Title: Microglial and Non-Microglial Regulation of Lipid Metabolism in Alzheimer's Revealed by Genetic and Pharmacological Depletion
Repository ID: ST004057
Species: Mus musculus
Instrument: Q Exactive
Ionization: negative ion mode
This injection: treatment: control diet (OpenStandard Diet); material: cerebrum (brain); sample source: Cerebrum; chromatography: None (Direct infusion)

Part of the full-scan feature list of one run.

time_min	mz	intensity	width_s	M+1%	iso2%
2.26	780.528	1.5e4	13	71	-
2.26	594.238	1.5e4	7	-	-
2.26	943.800	1.4e4	26	-	-
2.26	758.531	1.4e4	15	-	-
2.26	805.519	1.3e4	9	-	-
2.26	629.278	1.3e4	12	-	-
2.26	594.960	1.2e4	6	-	-
2.26	571.127	9.5e3	6	-	-
2.27	992.415	1.6e4	10	89	-
2.27	982.841	1.1e4	9	-	-
2.28	725.434	1.8e4	9	-	-
2.28	845.563	1.7e4	16	-	-
2.28	618.404	1.6e4	23	-	-
2.28	702.468	1.5e4	9	-	-
2.28	644.957	1.4e4	10	-	-
2.28	887.608	1.3e4	36	-	-
2.28	851.524	1.0e4	4	-	-
2.28	933.920	1.0e4	7	-	-
2.28	804.536	1.8e4	6	-	-
2.28	777.561	1.7e4	82	-	-
2.28	842.526	1.5e4	13	-	-
2.28	729.560	1.5e4	12	-	-
2.28	901.542	1.5e4	8	-	-
2.28	736.985	1.3e4	14	-	-
2.28	824.572	1.3e4	16	-	-
2.28	598.495	1.3e4	23	-	-
2.28	601.513	1.3e4	6	-	-
2.28	659.536	1.2e4	15	-	-
2.28	728.375	1.2e4	8	-	-
2.28	683.468	1.2e4	25	-	-
2.28	707.450	1.1e4	5	-	-
2.29	649.277	1.8e4	61	-	-
2.29	880.509	1.6e4	25	-	-
2.29	601.950	1.4e4	7	-	-
2.29	662.431	1.3e4	20	-	-
2.29	818.581	1.3e4	7	-	-
2.29	900.922	1.3e4	11	-	-
2.29	605.226	1.2e4	37	-	-
2.29	796.559	1.2e4	21	-	-
2.29	798.482	1.2e4	7	-	-
2.29	872.838	1.1e4	8	-	-
2.29	669.432	1.1e4	4	-	-
2.29	789.524	1.0e4	7	-	-
2.30	773.491	1.5e4	3	-	-
2.30	726.499	1.4e4	10	-	-
2.30	557.331	1.3e4	18	-	-
2.30	907.925	1.3e4	7	-	-
2.31	893.931	8.9e3	3	-	-
2.32	651.384	1.1e4	18	-	-
2.32	740.939	1.0e4	10	-	-
2.33	760.985	1.1e4	3	-	-
2.34	719.466	1.3e4	5	-	-
2.34	892.643	1.1e4	4	-	-
2.34	641.474	8.8e3	7	-	-
2.34	804.952	8.3e3	3	-	-
2.35	767.935	1.7e4	34	-	-
2.35	974.915	1.4e4	19	-	-
2.35	728.902	1.4e4	5	-	-
2.35	796.445	1.7e4	97	-	-
2.35	682.475	1.7e4	20	-	-
2.36	640.290	1.5e4	18	-	-
2.36	773.491	1.3e4	9	-	-
2.36	688.947	8.9e3	2	-	-
2.39	849.638	1.0e4	9	-	-
2.39	909.588	9.2e3	8	-	-
2.39	727.001	8.8e3	4	-	-
2.40	691.454	1.3e4	24	-	-
2.40	720.953	1.3e4	5	-	-
2.40	971.765	1.2e4	7	-	-
2.40	940.826	1.2e4	19	-	-
2.40	725.490	1.1e4	4	-	-
2.41	667.322	1.4e4	86	-	-
2.41	893.443	1.3e4	5	-	-
2.41	634.959	1.3e4	12	-	-
2.41	957.921	1.3e4	7	-	-
2.41	876.620	1.1e4	14	-	-
2.41	656.941	9.1e3	5	-	-
2.42	942.942	1.4e4	5	-	-
2.42	766.311	1.1e4	14	-	-
2.42	659.445	1.0e4	3	-	-
2.43	857.465	1.7e4	24	-	-
2.43	724.483	1.4e4	20	-	-
2.43	824.957	1.1e4	3	-	-
2.43	734.938	9.7e3	4	-	-
2.44	902.951	1.2e4	9	-	-
2.44	719.467	1.2e4	5	-	-
2.44	760.985	1.2e4	4	-	-
2.47	793.505	1.3e4	4	-	-
2.48	942.419	1.5e4	12	-	-
2.48	907.924	1.4e4	5	-	-
2.48	600.427	1.2e4	4	-	-
2.48	658.937	1.1e4	8	-	-
2.48	702.962	9.6e3	6	-	-
2.48	864.648	9.1e3	8	-	-
2.48	594.961	9.0e3	8	-	-
2.48	613.090	8.4e3	3	-	-
2.48	695.359	8.0e3	3	-	-
2.48	728.009	1.9e4	20	-	-
2.48	866.501	1.6e4	8	-	-
2.48	786.562	1.3e4	3	-	-
2.48	813.543	1.2e4	12	-	-
2.48	778.899	1.1e4	6	-	-
2.48	796.986	1.0e4	4	-	-
2.48	779.576	9.5e3	4	-	-
2.48	686.855	9.0e3	5	-	-
2.48	603.474	8.7e3	5	-	-
2.49	683.324	1.7e4	12	-	-
2.49	846.637	1.2e4	9	69	-
2.49	620.959	1.2e4	10	-	-
2.49	575.282	1.2e4	9	-	-
2.49	797.438	1.1e4	6	-	-
2.49	886.938	1.0e4	7	-	-
2.49	582.276	8.5e3	5	-	-
2.50	982.842	1.2e4	4	-	-
2.50	661.544	1.0e4	18	-	-
2.51	712.369	2.0e4	109	-	-
2.51	850.926	1.1e4	6	-	-
2.52	700.937	1.5e4	34	-	-
2.52	650.940	1.3e4	7	-	-
2.52	861.942	1.0e4	12	-	-
2.52	609.452	8.5e3	4	-	-
2.53	727.001	9.1e3	4	-	-
2.54	791.936	1.9e4	14	-	-
2.54	986.933	1.3e4	7	-	-
2.55	635.339	1.4e4	17	-	-
2.55	833.550	1.3e4	11	-	-
2.55	851.525	1.1e4	14	-	-
2.55	800.541	9.4e3	4	-	-
2.55	583.289	1.6e4	10	-	-
2.55	936.838	1.5e4	35	-	-
2.55	604.252	1.3e4	3	-	-
2.55	725.257	1.1e4	4	-	-
2.55	864.566	1.1e4	7	-	-
2.55	937.938	1.0e4	17	-	-
2.55	571.347	1.0e4	16	-	-
2.55	872.839	8.9e3	3	-	-
2.56	600.427	1.4e4	4	-	-
2.56	874.954	1.4e4	8	-	-
2.56	807.548	1.1e4	9	-	-
2.56	802.557	1.1e4	13	-	-
2.56	760.985	1.1e4	4	-	-
2.56	684.955	1.0e4	5	-	-
2.56	753.365	9.9e3	3	-	-
2.56	582.295	7.9e3	4	-	-
2.57	729.560	1.6e4	16	-	-
2.57	793.505	1.6e4	6	-	-
2.57	993.422	1.5e4	8	-	-
2.57	865.562	1.5e4	9	-	-
2.57	669.455	1.4e4	16	-	-
2.57	780.528	1.2e4	7	-	-
2.57	629.278	1.2e4	21	-	-
2.57	973.834	1.2e4	6	-	-
2.57	713.371	1.1e4	15	-	-
2.57	712.438	1.1e4	26	-	-
2.57	607.223	1.0e4	4	-	-
2.57	644.957	1.0e4	5	-	-
2.58	961.936	1.6e4	7	-	-
2.58	720.857	1.5e4	52	-	-
2.58	924.924	1.5e4	9	-	-
2.58	957.921	1.2e4	8	-	-
2.58	659.444	1.0e4	6	-	-
2.59	842.526	1.4e4	29	-	-
2.59	662.431	1.1e4	5	-	-
2.59	574.312	9.1e3	12	-	-
2.60	748.474	2.1e4	10	-	-
2.60	736.985	1.5e4	12	-	-
2.60	920.942	1.2e4	5	-	-
2.60	745.556	1.1e4	6	-	-
2.60	850.925	9.6e3	3	-	-
2.60	612.097	9.2e3	2	-	-
2.61	575.955	1.7e4	35	-	-
2.61	944.937	9.5e3	6	-	-
2.63	838.536	1.1e4	10	-	-
2.63	643.552	1.1e4	10	-	-
2.64	626.443	2.0e4	15	-	-
2.64	601.950	2.0e4	2	-	-
2.64	971.940	1.9e4	64	-	-
2.64	908.941	1.8e4	56	-	-
2.64	804.952	1.6e4	12	-	-
2.64	744.950	1.5e4	50	-	-
2.64	890.949	1.5e4	22	-	-
2.64	601.513	1.5e4	43	-	-
2.64	833.927	1.4e4	4	-	-
2.65	719.467	1.6e4	14	-	-
2.65	943.424	1.6e4	26	-	-
2.65	779.576	1.1e4	9	-	-
2.65	603.270	1.0e4	13	-	-
2.66	623.283	1.4e4	18	-	-
2.66	725.257	1.3e4	53	-	-
2.66	901.542	1.3e4	16	-	-
2.66	760.484	1.2e4	17	-	-
2.66	773.491	1.1e4	3	-	-
2.67	748.985	1.8e4	14	-	-
2.67	735.478	1.5e4	12	-	-
2.67	551.246	1.3e4	50	-	-
2.67	635.339	1.2e4	8	-	-
2.67	558.383	1.1e4	12	-	-
2.67	876.620	1.0e4	5	-	-
2.68	824.957	1.2e4	5	-	-
2.69	794.566	1.3e4	31	-	-
